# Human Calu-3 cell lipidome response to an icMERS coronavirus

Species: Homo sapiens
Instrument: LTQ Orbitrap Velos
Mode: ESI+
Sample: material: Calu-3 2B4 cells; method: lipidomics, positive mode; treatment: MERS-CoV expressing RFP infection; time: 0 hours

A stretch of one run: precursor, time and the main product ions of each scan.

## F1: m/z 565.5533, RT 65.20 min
113.111 (13)
127.043 (17)
141.029 (19)
155.105 (24)
169.119 (27)
183.145 (25)
197.135 (20)
239.188 (18)
253.193 (40)
281.246 (13)
291.294 (50)
297.284 (43)
309.293 (100)
547.610 (11)

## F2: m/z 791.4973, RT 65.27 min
183.988 (16)
321.943 (23)
417.433 (53)
435.426 (100)
605.620 (16)
606.609 (81)
645.698 (6)
649.726 (16)
650.772 (10)
667.750 (7)
693.718 (4)
772.739 (4)
774.220 (20)

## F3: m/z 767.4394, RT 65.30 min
340.015 (22)
375.416 (46)
393.433 (100)
620.698 (19)
626.616 (17)
642.752 (17)
647.810 (26)
668.735 (11)
669.629 (40)
707.536 (47)
708.734 (33)
748.737 (13)
749.811 (36)
750.567 (19)

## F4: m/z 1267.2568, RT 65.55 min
548.385 (14)
1043.799 (17)
1129.320 (16)
1133.881 (18)
1179.745 (56)
1186.371 (15)
1196.604 (14)
1206.177 (17)
1208.128 (81)
1210.342 (23)
1223.747 (34)
1233.050 (44)
1250.208 (100)
1251.170 (41)

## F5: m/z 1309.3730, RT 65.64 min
281.099 (31)
342.216 (17)
355.179 (47)
356.087 (14)
357.253 (27)
429.138 (51)
430.177 (16)
431.252 (23)
503.223 (16)
505.341 (10)
1259.830 (19)
1260.726 (46)
1261.472 (100)
1275.317 (32)

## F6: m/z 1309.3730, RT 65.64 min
340.925 (17)
355.061 (99)
356.129 (30)
429.122 (79)
430.138 (40)
503.353 (20)
504.246 (23)
1022.086 (10)
1244.279 (12)
1258.638 (12)
1259.579 (56)
1260.352 (100)
1274.255 (37)
1292.199 (11)

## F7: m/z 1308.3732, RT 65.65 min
281.018 (10)
326.822 (5)
340.982 (15)
355.088 (48)
371.141 (4)
429.170 (62)
445.155 (6)
503.152 (24)
577.156 (10)
1220.013 (4)
1241.943 (6)
1258.068 (31)
1259.193 (100)
1273.265 (29)

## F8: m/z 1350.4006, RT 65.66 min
768.056 (35)
839.688 (26)
1021.778 (33)
1041.337 (28)
1055.290 (39)
1108.375 (28)
1173.275 (41)
1176.917 (43)
1228.964 (42)
1263.262 (34)
1264.128 (43)
1292.031 (38)
1315.229 (29)
1334.128 (100)

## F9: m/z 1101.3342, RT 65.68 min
163.060 (6)
207.068 (4)
223.064 (5)
237.079 (100)
238.079 (23)
239.075 (14)
311.098 (6)

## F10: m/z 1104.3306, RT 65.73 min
163.060 (5)
223.064 (5)
237.079 (100)
238.079 (37)
239.075 (36)
240.077 (6)
311.098 (6)

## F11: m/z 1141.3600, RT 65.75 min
490.376 (27)
524.621 (41)
565.456 (59)
575.699 (32)
796.819 (39)
798.264 (42)
853.997 (31)
1040.045 (28)
1054.263 (69)
1082.394 (51)
1083.135 (38)
1107.055 (50)
1123.942 (100)
1125.216 (60)

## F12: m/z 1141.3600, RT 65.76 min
490.449 (22)
514.476 (48)
524.700 (65)
680.860 (17)
815.837 (17)
1039.217 (19)
1053.017 (46)
1056.711 (47)
1081.038 (55)
1095.140 (17)
1098.005 (34)
1106.388 (22)
1123.098 (100)
1124.185 (76)

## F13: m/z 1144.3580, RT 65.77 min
355.256 (22)
522.702 (15)
535.091 (13)
578.090 (13)
620.828 (100)
870.953 (17)
943.084 (13)
1042.184 (9)
1056.212 (8)
1056.991 (31)
1058.117 (9)
1059.477 (14)
1084.374 (14)
1126.226 (31)

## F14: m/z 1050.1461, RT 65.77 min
524.576 (48)
525.579 (100)
526.582 (60)
527.586 (6)

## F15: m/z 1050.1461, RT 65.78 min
524.872 (69)
525.684 (100)
526.526 (37)

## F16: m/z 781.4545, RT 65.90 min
339.957 (20)
389.393 (41)
407.359 (100)
764.296 (19)

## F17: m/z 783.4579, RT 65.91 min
184.082 (6)
339.968 (13)
341.972 (8)
389.408 (25)
390.428 (15)
391.416 (19)
407.393 (57)
408.463 (41)
409.423 (40)
599.571 (17)
723.549 (100)
724.576 (53)
765.662 (16)
766.472 (24)

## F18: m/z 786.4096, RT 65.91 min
184.073 (100)
339.289 (5)
395.351 (11)
786.414 (11)

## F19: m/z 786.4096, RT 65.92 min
184.040 (77)
364.341 (13)
392.363 (100)
420.409 (15)
423.512 (5)
448.450 (59)
474.486 (16)
476.513 (6)
645.790 (9)
726.755 (6)
767.784 (8)
768.767 (36)

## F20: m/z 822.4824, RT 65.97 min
183.994 (100)
551.664 (5)
639.578 (5)
681.816 (6)
698.782 (5)
699.714 (4)
724.746 (5)
762.701 (5)
763.644 (89)
779.683 (47)
803.861 (5)
804.794 (13)

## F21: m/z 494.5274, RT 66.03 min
383.292 (6)
439.283 (100)
476.482 (20)
477.472 (12)

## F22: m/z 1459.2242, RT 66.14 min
853.482 (58)
857.555 (16)
859.600 (14)
867.555 (69)
871.477 (88)
879.456 (12)
885.567 (100)
897.537 (28)
1249.161 (15)
1323.158 (20)
1337.269 (11)
1411.187 (32)
1425.105 (22)
1442.143 (17)

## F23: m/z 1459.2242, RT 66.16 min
871.596 (10)
885.539 (10)
1160.032 (7)
1233.837 (22)
1248.086 (25)
1321.474 (12)
1322.210 (43)
1335.375 (23)
1336.191 (100)
1352.132 (26)
1410.141 (53)
1424.149 (67)
1426.179 (23)
1442.248 (9)

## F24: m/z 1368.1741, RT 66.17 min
1173.169 (4)
1247.096 (22)
1334.618 (21)
1335.235 (100)
1351.272 (5)

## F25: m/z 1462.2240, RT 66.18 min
587.626 (33)
589.660 (24)
599.664 (17)
601.683 (29)
861.588 (100)
863.589 (39)
872.767 (20)
873.584 (59)
875.604 (99)
886.649 (17)
887.575 (17)
1325.243 (17)
1339.224 (16)
1444.230 (14)

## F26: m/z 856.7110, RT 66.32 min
183.955 (100)
715.704 (24)
838.831 (4)

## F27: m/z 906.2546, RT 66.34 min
149.045 (36)
184.073 (36)
221.084 (71)
225.043 (29)
239.095 (17)
281.051 (54)
285.010 (20)
299.061 (28)
341.018 (88)
355.070 (100)
359.028 (46)
400.984 (19)
415.037 (19)
429.088 (34)

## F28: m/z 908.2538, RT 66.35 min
147.065 (28)
149.045 (61)
184.073 (40)
221.084 (100)
225.042 (39)
281.051 (66)
299.061 (31)
341.017 (91)
342.018 (43)
343.015 (46)
355.069 (94)
356.070 (45)
357.067 (53)
359.028 (45)

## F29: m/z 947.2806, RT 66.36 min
663.233 (15)
715.619 (19)
783.826 (20)
815.059 (16)
864.943 (48)
865.969 (80)
886.676 (21)
887.556 (42)
888.463 (36)
910.906 (17)
912.057 (25)
915.416 (17)
928.969 (100)
930.032 (76)

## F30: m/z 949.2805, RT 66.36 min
636.713 (26)
642.052 (31)
851.838 (31)
864.863 (28)
866.903 (70)
867.690 (29)
889.737 (32)
890.926 (41)
905.572 (58)
913.898 (29)
931.127 (95)
931.937 (100)
932.871 (45)
939.918 (31)

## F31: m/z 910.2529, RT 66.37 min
147.065 (44)
149.045 (90)
221.084 (100)
223.080 (41)
225.043 (50)
281.051 (56)
283.048 (49)
285.009 (33)
299.061 (33)
341.017 (58)
342.018 (45)
343.015 (82)
357.067 (45)
361.025 (49)

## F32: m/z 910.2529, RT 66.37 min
281.040 (9)
341.024 (17)
342.024 (13)
343.040 (23)
355.097 (31)
356.082 (28)
357.071 (46)
358.060 (17)
359.058 (12)
429.101 (41)
430.133 (47)
431.120 (100)
432.111 (46)
433.107 (36)

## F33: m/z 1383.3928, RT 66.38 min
341.019 (18)
355.150 (34)
356.101 (14)
357.094 (12)
429.174 (50)
430.214 (28)
431.107 (26)
503.231 (27)
504.153 (10)
1295.934 (14)
1334.560 (62)
1335.345 (100)
1349.385 (27)
1367.055 (12)

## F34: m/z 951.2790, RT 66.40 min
401.068 (13)
462.448 (9)
666.444 (15)
678.611 (16)
701.903 (9)
797.791 (14)
839.906 (13)
864.066 (13)
865.845 (100)
867.003 (31)
906.811 (9)
932.980 (25)
933.898 (32)
935.053 (11)

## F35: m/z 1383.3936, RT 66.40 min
325.096 (21)
341.044 (15)
355.024 (94)
356.125 (26)
429.115 (79)
430.141 (39)
503.179 (51)
504.185 (28)
1295.213 (14)
1323.443 (20)
1332.229 (13)
1333.618 (98)
1334.417 (100)
1348.329 (60)

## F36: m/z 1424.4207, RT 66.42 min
549.577 (20)
575.671 (29)
576.565 (15)
577.609 (33)
603.538 (22)
604.655 (10)
823.535 (56)
824.511 (17)
849.554 (100)
850.589 (35)
851.575 (93)
852.582 (25)
877.618 (63)
878.574 (19)

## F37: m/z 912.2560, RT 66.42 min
149.045 (65)
221.084 (80)
222.085 (44)
223.081 (68)
283.048 (52)
342.018 (38)
343.015 (92)
344.015 (56)
345.013 (48)
356.070 (52)
357.067 (100)
358.068 (62)
359.063 (55)
361.027 (49)

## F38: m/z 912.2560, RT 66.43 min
343.046 (31)
344.043 (18)
355.110 (21)
356.112 (27)
357.118 (55)
358.094 (40)
359.095 (38)
429.152 (22)
430.150 (38)
431.148 (100)
432.136 (83)
433.133 (94)
434.128 (31)
435.132 (17)

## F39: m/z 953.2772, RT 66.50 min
141.889 (40)
146.981 (65)
198.778 (46)
237.078 (100)
306.004 (66)
571.956 (43)
679.521 (37)
727.663 (44)
735.687 (42)
844.622 (41)
874.656 (49)

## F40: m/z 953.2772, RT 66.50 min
548.658 (26)
574.617 (21)
846.753 (13)
851.682 (14)
865.043 (16)
867.923 (61)
868.866 (20)
892.869 (21)
893.805 (100)
894.684 (42)
895.899 (15)
904.313 (34)
935.000 (44)
936.007 (78)

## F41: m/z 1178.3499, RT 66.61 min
1127.584 (5)
1128.755 (30)
1129.370 (100)

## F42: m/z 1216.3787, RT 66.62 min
511.150 (47)
582.601 (55)
599.409 (98)
603.902 (53)
605.205 (49)
659.624 (43)
679.795 (52)
692.673 (61)
711.334 (56)
726.200 (74)
1156.599 (92)
1162.838 (100)
1189.231 (55)
1199.479 (67)

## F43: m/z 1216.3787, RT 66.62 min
580.519 (32)
611.929 (20)
853.967 (24)
878.944 (16)
916.530 (26)
917.962 (17)
950.915 (17)
1039.963 (18)
1093.147 (18)
1101.951 (16)
1131.791 (21)
1156.048 (16)
1156.830 (19)
1198.310 (100)

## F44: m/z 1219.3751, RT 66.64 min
608.692 (42)
609.579 (29)
681.839 (38)
955.279 (28)
998.218 (35)
1015.898 (30)
1077.139 (29)
1131.128 (87)
1132.233 (73)
1157.540 (49)
1201.246 (100)
1202.049 (35)
1202.681 (62)
1210.216 (37)

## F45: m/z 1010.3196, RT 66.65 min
237.030 (100)
238.023 (32)
311.092 (14)
312.151 (6)
355.049 (9)
356.206 (5)
371.111 (7)
385.117 (6)
429.103 (6)
430.079 (5)
459.299 (5)
923.004 (6)
993.073 (6)
994.031 (8)

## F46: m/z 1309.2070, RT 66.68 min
1187.277 (5)
1188.158 (24)
1276.095 (100)
1292.226 (10)

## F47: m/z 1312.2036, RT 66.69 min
1190.207 (6)
1191.207 (21)
1279.094 (100)
1295.277 (12)

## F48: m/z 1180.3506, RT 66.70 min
1131.171 (100)
1131.827 (4)

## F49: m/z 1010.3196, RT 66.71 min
236.984 (100)
311.154 (13)
355.048 (9)
371.066 (8)
385.135 (8)
445.172 (8)
459.223 (5)
503.223 (5)
533.259 (6)
607.292 (6)
681.079 (5)
922.885 (12)
992.004 (10)
992.961 (15)

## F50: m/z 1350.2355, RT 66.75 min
373.273 (14)
392.443 (24)
687.870 (22)
740.781 (18)
1023.206 (15)
1056.130 (19)
1175.129 (20)
1188.562 (19)
1189.214 (40)
1262.590 (17)
1263.202 (23)
1291.178 (24)
1333.093 (100)
1334.327 (72)

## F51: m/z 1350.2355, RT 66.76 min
826.104 (37)
851.974 (36)
868.916 (38)
1011.967 (37)
1064.971 (43)
1161.358 (64)
1250.151 (48)
1262.335 (37)
1269.734 (61)
1276.492 (35)
1290.405 (60)
1306.474 (64)
1332.009 (100)
1333.162 (60)

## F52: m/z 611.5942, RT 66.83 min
147.065 (35)
149.045 (79)
221.084 (100)
222.084 (37)
266.999 (78)
267.999 (43)
281.051 (61)
282.051 (41)
285.009 (92)
286.010 (44)
355.068 (62)
356.070 (64)
401.985 (37)
562.629 (41)

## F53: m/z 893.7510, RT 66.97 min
146.982 (17)
184.073 (100)
185.077 (10)
524.575 (13)
710.611 (8)
711.632 (7)

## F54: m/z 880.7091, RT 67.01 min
183.992 (55)
579.462 (5)
580.557 (14)
581.536 (14)
603.600 (5)
604.598 (18)
605.620 (25)
819.658 (6)
820.739 (100)
821.706 (69)
862.847 (4)
863.734 (5)

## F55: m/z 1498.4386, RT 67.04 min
601.648 (11)
876.590 (7)
877.531 (13)
879.417 (68)
880.425 (20)
881.519 (7)
895.490 (9)
897.498 (100)
898.609 (24)
899.536 (13)
903.738 (8)
904.453 (9)
905.447 (11)
1215.827 (8)

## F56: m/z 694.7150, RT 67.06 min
253.286 (7)
309.387 (9)
311.138 (12)
337.331 (24)
338.407 (23)
631.786 (8)
634.521 (14)
635.486 (9)
636.663 (81)
658.935 (8)
659.748 (13)
676.082 (9)
676.709 (100)
677.737 (43)

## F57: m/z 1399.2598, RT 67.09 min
823.647 (8)
851.603 (10)
1101.249 (9)
1175.116 (12)
1188.357 (13)
1189.233 (26)
1263.091 (23)
1275.375 (7)
1276.536 (30)
1277.237 (100)
1292.404 (11)
1293.269 (31)
1351.272 (23)
1365.296 (18)

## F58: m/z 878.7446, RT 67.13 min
579.546 (68)
603.608 (100)
819.690 (53)
861.572 (11)

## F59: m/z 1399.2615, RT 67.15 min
823.486 (17)
849.574 (6)
851.561 (10)
1100.062 (10)
1174.104 (16)
1187.271 (8)
1188.126 (38)
1262.116 (30)
1275.314 (26)
1276.167 (100)
1292.009 (44)
1350.169 (33)
1364.190 (23)
1366.239 (10)

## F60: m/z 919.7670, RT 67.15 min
95.084 (4)
109.101 (5)
125.000 (8)
146.982 (25)
184.073 (100)
185.078 (7)
463.215 (5)
550.591 (17)
639.139 (16)
640.140 (5)
663.503 (5)
715.655 (6)
814.617 (4)
832.596 (13)
